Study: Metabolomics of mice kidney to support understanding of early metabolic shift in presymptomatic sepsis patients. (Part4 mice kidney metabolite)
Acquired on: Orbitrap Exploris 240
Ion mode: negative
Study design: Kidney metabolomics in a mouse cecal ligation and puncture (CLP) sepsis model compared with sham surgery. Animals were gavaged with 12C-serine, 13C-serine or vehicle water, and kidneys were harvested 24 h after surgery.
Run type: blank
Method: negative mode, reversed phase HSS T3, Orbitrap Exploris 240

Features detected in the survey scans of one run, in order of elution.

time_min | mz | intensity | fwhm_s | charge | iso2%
4.10 | 210.879 | 6.0e4 | 13 | - | -
4.10 | 99.926 | 5.6e4 | 3 | - | -
4.10 | 130.936 | 5.6e4 | 3 | - | -
4.10 | 267.887 | 4.1e4 | 13 | - | -
4.10 | 232.859 | 3.8e4 | 7 | - | -
4.10 | 147.947 | 3.6e4 | 4 | - | -
4.10 | 121.905 | 3.6e4 | 4 | - | -
4.10 | 255.861 | 3.6e4 | 7 | - | -
4.10 | 199.851 | 2.8e4 | 3 | - | -
4.10 | 191.867 | 2.6e4 | 15 | - | -
4.10 | 174.926 | 2.5e4 | 8 | - | -
4.11 | 189.871 | 1.2e5 | 20 | - | -
4.11 | 455.758 | 3.5e4 | 28 | - | -
4.14 | 309.856 | 4.9e4 | 21 | - | -
4.15 | 213.873 | 1.2e5 | 86 | - | -
4.15 | 496.790 | 5.1e4 | 35 | - | -
4.15 | 244.884 | 2.9e4 | 13 | - | -
4.15 | 107.907 | 2.5e4 | 8 | - | -
4.16 | 226.901 | 9.3e4 | 19 | - | -
4.16 | 242.887 | 7.9e4 | 86 | - | -
4.16 | 102.934 | 7.4e4 | 7 | - | -
4.16 | 220.909 | 7.2e4 | 20 | - | -
4.16 | 155.910 | 5.5e4 | 15 | - | -
4.16 | 469.781 | 4.8e4 | 9 | - | -
4.16 | 263.866 | 4.6e4 | 58 | - | -
4.16 | 227.901 | 4.3e4 | 17 | - | -
4.16 | 224.921 | 3.0e4 | 12 | - | -
4.16 | 228.897 | 2.7e4 | 20 | - | -
4.17 | 342.825 | 3.3e4 | 17 | - | -
4.17 | 509.797 | 2.9e4 | 35 | - | -
4.19 | 500.785 | 4.8e4 | 12 | - | -
4.19 | 455.787 | 3.7e4 | 76 | - | -
4.19 | 654.720 | 3.7e4 | 12 | 1 | -
4.19 | 461.795 | 3.3e4 | 22 | - | -
4.19 | 646.686 | 3.0e4 | 12 | 1 | -
4.20 | 498.785 | 7.0e4 | 24 | - | -
4.21 | 465.787 | 1.3e5 | 31 | - | -
4.21 | 252.916 | 1.1e5 | 19 | - | -
4.21 | 352.853 | 1.1e5 | 27 | - | -
4.21 | 125.899 | 6.6e4 | 120 | - | -
4.21 | 240.872 | 6.2e4 | 27 | - | -
4.21 | 463.793 | 5.4e4 | 13 | 1 | -
4.21 | 295.882 | 5.3e4 | 19 | - | -
4.21 | 157.863 | 4.9e4 | 19 | - | -
4.21 | 156.895 | 3.3e4 | 14 | - | -
4.21 | 208.935 | 2.9e4 | 6 | - | -
4.21 | 261.851 | 2.8e4 | 12 | - | -
4.21 | 143.910 | 2.8e4 | 87 | - | -
4.21 | 217.871 | 2.7e4 | 17 | - | -
4.21 | 164.895 | 2.7e4 | 12 | - | -
4.22 | 171.879 | 5.3e4 | 19 | - | -
4.22 | 159.860 | 3.3e4 | 18 | - | -
4.23 | 216.870 | 3.9e4 | 16 | - | -
4.23 | 218.868 | 2.9e4 | 24 | - | -
4.25 | 128.871 | 3.0e4 | 86 | - | -
4.27 | 453.786 | 6.9e4 | 83 | - | -
4.27 | 212.882 | 3.7e4 | 36 | - | -
4.27 | 87.009 | 3.5e4 | 84 | - | -
4.27 | 334.838 | 2.7e4 | 43 | - | -
4.35 | 611.718 | 4.2e4 | 48 | - | -
4.36 | 253.965 | 3.9e4 | 13 | - | -
4.38 | 234.934 | 1.1e5 | 3 | - | -
4.38 | 281.958 | 7.4e4 | 3 | - | -
4.38 | 271.929 | 3.4e4 | 4 | - | -
4.41 | 75.009 | 4.0e4 | 250 | - | -
4.42 | 133.907 | 1.0e5 | 73 | - | -
4.47 | 216.869 | 2.9e4 | 6 | - | -
4.51 | 237.934 | 1.1e5 | 3 | - | -
4.51 | 229.902 | 7.6e4 | 4 | - | -
4.51 | 147.942 | 2.4e4 | 8 | - | -
4.52 | 227.905 | 1.1e5 | 4 | - | -
4.52 | 247.962 | 7.5e4 | 3 | - | -
4.52 | 103.040 | 6.0e4 | 6 | - | -
4.52 | 239.931 | 4.3e4 | 4 | - | -
4.53 | 191.020 | 4.6e4 | 22 | - | -
4.53 | 316.801 | 4.2e4 | 8 | - | -
4.53 | 247.885 | 2.7e4 | 65 | - | -
4.55 | 218.867 | 2.9e4 | 9 | - | -
4.57 | 285.853 | 7.4e4 | 66 | - | -
4.57 | 179.842 | 3.2e4 | 58 | - | -
4.57 | 211.831 | 2.8e4 | 66 | - | -
4.67 | 159.869 | 4.5e4 | 54 | - | -
4.76 | 218.868 | 2.6e4 | 44 | - | -
4.80 | 283.856 | 1.0e5 | 85 | - | -
4.85 | 174.865 | 2.5e4 | 55 | - | -
4.90 | 216.870 | 3.9e4 | 21 | - | -
4.97 | 420.841 | 3.0e4 | 43 | - | -
4.99 | 123.878 | 1.1e5 | 86 | - | -
4.99 | 216.870 | 3.3e4 | 21 | - | -
5.00 | 255.822 | 9.7e4 | 75 | - | -
5.02 | 227.879 | 2.6e4 | 17 | - | -
5.04 | 237.933 | 4.7e4 | 32 | - | -
5.05 | 227.905 | 6.4e4 | 25 | - | -
5.05 | 275.880 | 5.0e4 | 78 | - | -
5.07 | 229.902 | 5.2e4 | 21 | - | -
5.07 | 216.871 | 3.5e4 | 7 | - | -
5.10 | 556.719 | 3.2e4 | 30 | - | -
5.12 | 102.934 | 6.6e4 | 34 | - | -
5.16 | 185.884 | 4.3e4 | 47 | - | -
5.16 | 325.833 | 2.5e4 | 25 | - | -
5.16 | 250.884 | 2.4e4 | 31 | - | -
5.17 | 316.801 | 5.5e4 | 32 | - | -
5.17 | 98.907 | 4.4e4 | 30 | - | -
5.18 | 328.828 | 5.9e4 | 35 | - | -
5.18 | 408.789 | 2.7e4 | 60 | - | -
5.19 | 404.846 | 3.9e4 | 30 | - | -
5.19 | 337.861 | 3.4e4 | 35 | - | -
5.19 | 298.835 | 3.2e4 | 30 | - | -
5.19 | 305.860 | 2.7e4 | 60 | - | -
5.20 | 338.859 | 9.3e4 | 84 | - | -
5.20 | 349.836 | 3.7e4 | 21 | - | -
5.20 | 340.836 | 2.8e4 | 27 | - | -
5.21 | 482.790 | 5.6e4 | 40 | - | -
5.21 | 285.909 | 3.8e4 | 79 | - | -
5.21 | 193.857 | 2.6e4 | 40 | - | -
5.23 | 554.720 | 4.6e4 | 35 | - | -
5.24 | 195.874 | 2.6e4 | 32 | - | -
5.25 | 169.925 | 5.0e4 | 35 | - | -
5.25 | 203.844 | 4.7e4 | 58 | - | -
5.25 | 281.903 | 2.8e4 | 30 | - | -
5.26 | 220.845 | 2.9e4 | 32 | - | -
5.27 | 231.871 | 9.5e4 | 77 | - | -
5.30 | 215.905 | 3.1e4 | 84 | - | -
5.31 | 224.895 | 7.8e4 | 37 | - | -
5.31 | 203.886 | 6.7e4 | 37 | - | -
5.31 | 484.789 | 4.5e4 | 55 | - | -
5.31 | 724.702 | 2.9e4 | 10 | - | -
5.31 | 599.717 | 2.7e4 | 14 | - | -
5.32 | 279.905 | 6.9e4 | 29 | - | -
5.33 | 217.871 | 3.0e4 | 18 | - | -
5.33 | 275.906 | 2.8e4 | 5 | - | -
5.33 | 274.960 | 2.4e4 | 30 | - | -
5.35 | 533.774 | 4.2e4 | 42 | - | -
5.36 | 234.924 | 5.4e4 | 38 | - | -
5.36 | 150.877 | 5.0e4 | 43 | - | -
5.36 | 375.843 | 3.7e4 | 46 | - | -
5.36 | 416.847 | 3.6e4 | 75 | - | -
5.36 | 466.817 | 3.4e4 | 30 | - | -
5.36 | 173.876 | 3.4e4 | 58 | - | -
5.37 | 165.844 | 1.1e5 | 58 | - | -
5.37 | 230.843 | 9.3e4 | 48 | - | -
5.37 | 213.915 | 9.0e4 | 40 | - | -
5.37 | 163.897 | 4.1e4 | 12 | - | -
5.37 | 184.856 | 3.4e4 | 58 | - | -
5.37 | 278.828 | 2.9e4 | 17 | - | -
5.38 | 521.774 | 4.8e4 | 62 | - | -
5.39 | 201.889 | 1.2e5 | 43 | - | -
5.39 | 157.899 | 6.3e4 | 38 | - | -
5.39 | 235.858 | 3.4e4 | 23 | - | -
5.39 | 220.814 | 3.2e4 | 42 | - | -
5.41 | 197.890 | 8.2e4 | 32 | - | -
5.41 | 320.886 | 7.1e4 | 56 | - | -
5.41 | 233.861 | 5.8e4 | 32 | - | -
5.41 | 297.827 | 4.9e4 | 55 | - | -
5.41 | 141.868 | 4.8e4 | 30 | - | -
5.41 | 155.897 | 3.1e4 | 8 | - | -
5.41 | 252.830 | 2.6e4 | 13 | - | -
5.41 | 265.877 | 2.5e4 | 33 | - | -
5.42 | 187.861 | 1.2e5 | 23 | - | -
5.42 | 185.845 | 8.8e4 | 23 | - | -
5.42 | 265.851 | 7.0e4 | 65 | - | -
5.42 | 223.840 | 4.0e4 | 32 | - | -
5.42 | 259.816 | 3.9e4 | 64 | - | -
5.42 | 472.834 | 3.8e4 | 14 | - | -
5.42 | 318.798 | 3.3e4 | 22 | - | -
5.42 | 204.897 | 2.7e4 | 7 | - | -
5.42 | 269.877 | 2.5e4 | 38 | - | -
5.43 | 159.897 | 3.8e4 | 27 | - | -
5.43 | 476.776 | 3.6e4 | 30 | - | -
5.43 | 216.870 | 3.4e4 | 11 | - | -
5.44 | 257.819 | 1.0e5 | 68 | - | -
5.44 | 199.805 | 8.4e4 | 58 | - | -
5.44 | 242.852 | 4.5e4 | 59 | - | -
5.44 | 191.860 | 2.4e4 | 32 | - | -
5.45 | 273.827 | 3.2e4 | 15 | - | -
5.45 | 275.824 | 2.9e4 | 44 | - | -
5.45 | 134.047 | 2.9e4 | 112 | - | -
5.45 | 326.903 | 2.6e4 | 28 | - | -
5.45 | 214.867 | 2.5e4 | 26 | - | -
5.45 | 199.851 | 2.4e4 | 3 | - | -
5.47 | 228.846 | 1.3e5 | 58 | - | -
5.47 | 119.908 | 9.6e4 | 16 | - | -
5.47 | 185.875 | 5.8e4 | 26 | - | -
5.47 | 267.848 | 5.2e4 | 64 | - | -
5.47 | 115.921 | 3.5e4 | 23 | - | -
5.47 | 218.817 | 2.9e4 | 46 | - | -
5.47 | 219.951 | 2.8e4 | 20 | - | -
5.47 | 217.851 | 2.4e4 | 66 | - | -
5.48 | 289.934 | 5.7e4 | 40 | - | -
5.48 | 130.937 | 2.8e4 | 13 | - | -
5.48 | 253.919 | 2.5e4 | 32 | - | -
5.49 | 172.830 | 1.1e5 | 23 | - | -
5.50 | 638.916 | 9.8e4 | 5 | 1 | -
5.50 | 317.091 | 5.4e4 | 3 | - | -
5.50 | 199.007 | 4.7e4 | 3 | - | -
5.50 | 453.953 | 3.8e4 | 5 | - | -
5.50 | 111.020 | 3.0e4 | 7 | - | -
5.50 | 180.034 | 2.8e4 | 7 | - | -
5.51 | 390.149 | 1.3e5 | 3 | - | -
5.51 | 302.080 | 1.2e5 | 3 | - | -
